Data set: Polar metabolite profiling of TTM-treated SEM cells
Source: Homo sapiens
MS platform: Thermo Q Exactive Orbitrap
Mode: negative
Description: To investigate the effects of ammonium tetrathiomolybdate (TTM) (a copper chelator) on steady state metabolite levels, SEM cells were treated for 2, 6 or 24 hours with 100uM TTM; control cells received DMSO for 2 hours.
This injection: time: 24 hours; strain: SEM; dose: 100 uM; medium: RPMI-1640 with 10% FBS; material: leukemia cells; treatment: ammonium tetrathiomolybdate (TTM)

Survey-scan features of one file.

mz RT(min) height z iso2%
225.040 8.69 3.0e5 - -
431.104 8.71 1.1e6 - -
238.064 8.71 9.5e5 - -
403.109 8.71 8.9e5 - -
84.770 8.71 6.9e5 - -
376.127 8.71 4.6e5 - -
426.953 8.71 4.3e5 - -
128.010 8.71 4.0e5 - -
294.082 8.71 3.9e5 - -
152.035 8.73 1.6e6 - -
187.022 8.73 1.6e6 - -
295.055 8.73 1.4e6 - -
220.082 8.73 1.1e6 - -
123.008 8.73 8.0e5 - -
369.044 8.73 6.7e5 - -
166.014 8.73 6.4e5 - -
396.023 8.73 6.0e5 - -
218.924 8.73 5.5e5 - -
260.040 8.73 4.9e5 - -
519.101 8.73 4.9e5 - -
406.099 8.73 4.8e5 - -
351.055 8.75 7.0e5 - -
157.050 8.75 4.7e5 - -
725.080 8.75 3.2e5 - -
158.046 8.77 5.2e5 - -
169.087 8.77 3.6e5 - -
148.033 8.77 2.9e5 - -
411.094 8.79 2.4e6 1 -
311.911 8.79 1.3e6 - -
88.040 8.79 1.2e6 - -
421.062 8.79 7.4e5 - -
92.047 8.79 4.7e5 - -
398.072 8.79 2.9e5 - -
165.050 8.80 1.7e6 - -
253.056 8.80 1.2e6 - -
192.051 8.80 1.1e6 - -
171.041 8.80 1.0e6 - -
72.993 8.80 6.1e5 - -
281.030 8.80 3.6e5 - -
173.082 8.80 3.3e5 - -
